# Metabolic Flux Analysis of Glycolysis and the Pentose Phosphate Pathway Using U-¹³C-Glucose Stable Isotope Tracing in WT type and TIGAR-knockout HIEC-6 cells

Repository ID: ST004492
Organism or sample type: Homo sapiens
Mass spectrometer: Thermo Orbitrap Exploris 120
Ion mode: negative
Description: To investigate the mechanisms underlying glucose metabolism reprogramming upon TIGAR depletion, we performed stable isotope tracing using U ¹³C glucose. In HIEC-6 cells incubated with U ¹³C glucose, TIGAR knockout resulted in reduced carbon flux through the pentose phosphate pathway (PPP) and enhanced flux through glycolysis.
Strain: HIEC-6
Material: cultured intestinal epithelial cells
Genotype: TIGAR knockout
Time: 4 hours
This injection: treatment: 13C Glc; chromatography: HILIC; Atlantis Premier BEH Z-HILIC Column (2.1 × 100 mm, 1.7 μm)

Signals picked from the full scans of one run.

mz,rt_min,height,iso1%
83.0251,3.79,1.9e5,-
85.0043,3.79,3.8e5,-
118.9183,3.79,1.9e5,-
221.0529,3.79,1.7e5,-
159.9392,3.80,1.8e5,-
98.9491,3.80,4.1e5,-
154.9474,3.81,2.5e5,-
114.9493,3.81,2.1e5,-
236.9529,3.81,2.9e5,-
130.0876,3.82,3.8e5,-
136.8917,3.82,3.0e5,-
132.9464,3.82,4.6e5,-
163.8403,3.83,2.2e5,-
116.9725,3.84,5.6e5,3
118.9183,3.84,1.8e5,-
130.0876,3.85,3.5e5,-
89.0244,3.85,3.0e5,-
163.8403,3.85,2.6e5,-
118.9695,3.85,2.0e5,-
116.9725,3.86,5.9e5,-
92.9280,3.87,2.0e5,-
195.9058,3.87,3.6e5,11
98.9491,3.87,3.4e5,-
217.0030,3.88,6.4e5,-
117.9287,3.88,4.8e5,10
275.0539,3.89,1.7e5,-
327.1311,3.89,1.3e6,15
295.0501,3.89,1.3e6,9
311.0241,3.89,7.5e5,10
135.8948,3.89,7.1e5,-
338.0431,3.89,5.5e5,-
242.0435,3.89,2.8e5,-
256.0939,3.89,2.5e5,-
452.0070,3.89,2.4e5,-
134.8969,3.90,1.6e5,-
565.2297,3.90,1.5e6,25
335.0685,3.90,1.4e6,-
477.1759,3.90,9.1e5,20
255.2330,3.90,5.5e5,-
173.0568,3.90,4.6e5,-
168.8362,3.90,3.7e5,-
494.1923,3.90,1.9e5,-
485.2028,3.90,5.3e5,-
611.1227,3.90,2.0e5,-
571.1046,3.90,1.7e5,-
216.8538,3.91,7.7e5,-
567.0865,3.91,2.7e5,-
309.0023,3.91,2.6e5,-
364.9646,3.91,1.8e5,-
209.0771,3.91,1.7e6,-
238.0882,3.91,1.2e6,-
354.0300,3.91,7.0e5,-
789.2004,3.91,6.8e5,29
165.0508,3.91,6.7e5,-
79.9573,3.91,5.3e5,-
757.2528,3.91,3.4e5,50
1011.3240,3.91,2.2e5,-
531.1099,3.91,2.1e5,-
82.9541,3.91,1.8e5,-
203.0231,3.91,1.7e5,-
238.0912,3.92,1.3e6,-
447.1758,3.92,1.1e6,14
773.2266,3.92,9.6e5,29
79.9565,3.92,6.1e5,-
353.0322,3.92,6.1e5,16
532.1075,3.92,5.6e5,-
206.0670,3.92,3.0e5,-
85.5790,3.92,2.9e5,-
1033.3064,3.92,2.5e5,57
335.0223,3.92,2.1e5,-
203.0740,3.92,1.9e5,-
85.4681,3.92,1.8e5,-
540.0698,3.92,1.7e5,-
995.3508,3.92,1.7e5,-
411.9094,3.92,1.7e5,-
1027.2988,3.92,1.6e5,-
735.2568,3.92,1.6e5,-
236.8450,3.92,1.6e5,-
444.1657,3.92,1.6e5,-
201.0710,3.92,8.3e5,-
338.0167,3.92,5.6e5,28
108.0294,3.92,5.1e5,-
392.9819,3.92,3.9e5,-
336.0720,3.92,1.9e5,-
203.0866,3.93,1.3e6,-
159.9392,3.93,5.5e5,-
209.1547,3.93,4.1e5,-
516.1459,3.93,2.7e5,-
143.9156,3.93,2.2e5,-
775.2010,3.93,1.6e5,-
89.0244,3.93,3.7e5,-
146.8635,3.94,2.2e5,-
579.2077,3.94,1.7e5,-
217.8539,3.94,1.6e5,-
114.9493,3.94,5.2e5,-
620.2343,3.94,4.7e5,-
595.1491,3.94,3.1e5,-
144.8664,3.94,2.2e5,-
451.0092,3.94,2.0e5,-
436.0330,3.94,1.8e5,-
579.1754,3.94,1.6e5,-
322.0691,3.95,1.6e6,8
201.0255,3.95,9.6e5,9
135.8948,3.95,8.9e5,8
132.9002,3.95,4.2e5,-
172.8301,3.95,2.8e5,-
190.8593,3.95,2.1e5,-
295.0501,3.95,1.3e6,11
167.8344,3.95,8.5e5,-
338.0430,3.95,4.0e5,-
170.8332,3.95,5.6e5,-
238.9688,3.95,2.5e5,-
191.9838,3.96,7.1e5,-
117.9287,3.96,6.5e5,-
137.8919,3.96,3.3e5,-
99.9258,3.96,3.1e5,-
156.9446,3.96,1.7e5,-
255.0648,3.96,2.0e5,-
164.8396,3.97,1.7e5,-
190.9860,3.97,2.7e5,-
92.9280,3.97,2.2e5,-
165.8373,3.99,7.5e5,-
162.8425,3.99,1.7e5,-
211.9292,4.00,4.8e5,-
92.9280,4.00,2.8e5,-
187.8847,4.00,2.8e5,-
168.9893,4.00,2.7e5,-
118.9695,4.00,2.1e5,-
210.9314,4.00,2.0e5,-
189.8818,4.00,1.8e5,-
135.8948,4.00,9.8e5,5
167.8344,4.00,2.4e5,-
165.8374,4.01,7.4e5,-
94.9251,4.01,1.9e5,-
117.9287,4.01,6.2e5,-
236.9713,4.02,1.5e6,-
114.9341,4.02,3.1e5,-
304.9791,4.02,2.0e5,-
195.9058,4.03,9.9e5,11
160.9355,4.03,8.9e5,-
236.9528,4.03,6.2e5,-
272.8832,4.03,4.2e5,-
192.9114,4.03,3.4e5,-
176.8953,4.03,3.3e5,-
118.9269,4.03,3.2e5,-
142.9249,4.03,1.8e5,-
142.0202,4.03,8.4e5,-
139.0434,4.03,4.0e5,-
89.0244,4.03,3.2e5,-
208.9850,4.03,3.1e5,-
135.0299,4.03,2.1e5,-
319.0945,4.04,7.9e5,-
316.9787,4.04,5.2e5,-
79.9573,4.04,2.9e5,-
119.0170,4.04,2.6e5,-
567.0062,4.04,1.2e6,-
649.0091,4.04,9.6e5,-
731.0123,4.04,8.7e5,-
398.9820,4.04,7.1e5,-
485.0034,4.04,5.1e5,-
509.0218,4.04,4.6e5,-
263.0125,4.04,3.0e5,-
400.9767,4.04,2.7e5,-
480.9849,4.04,1.6e6,-
562.9878,4.04,5.8e5,-
727.9925,4.04,5.5e5,-
726.9946,4.04,3.0e5,-
118.9695,4.05,1.3e6,-
610.9877,4.05,1.1e6,-
854.9997,4.05,1.0e6,-
645.9889,4.05,8.9e5,-
492.9902,4.05,8.7e5,-
944.0372,4.05,6.7e5,-
447.0347,4.05,5.8e5,-
97.6722,4.05,1.5e6,-
701.0227,4.05,1.4e6,-
198.9755,4.05,1.3e6,-
692.9910,4.05,1.1e6,-
288.0136,4.05,8.3e5,-
126.0032,4.05,6.8e5,-
388.0379,4.05,6.5e5,-
862.0342,4.06,1.6e6,-
528.9845,4.06,1.4e6,-
364.9788,4.06,1.2e6,-
252.0466,4.06,1.1e6,-
937.0028,4.06,8.4e5,-
76.2561,4.06,6.7e5,-
975.5629,4.06,4.5e5,-
305.0341,4.06,1.6e6,-
416.0528,4.06,1.6e6,-
170.0435,4.06,1.6e6,-
772.9969,4.06,1.5e6,-
317.9767,4.06,1.4e6,-
800.0492,4.06,1.2e6,-
373.0105,4.06,1.1e6,-
283.0285,4.06,7.9e5,-
70.4491,4.07,1.7e6,-
744.0648,4.07,1.6e6,-
662.0619,4.07,1.5e6,-
619.0195,4.07,1.4e6,-
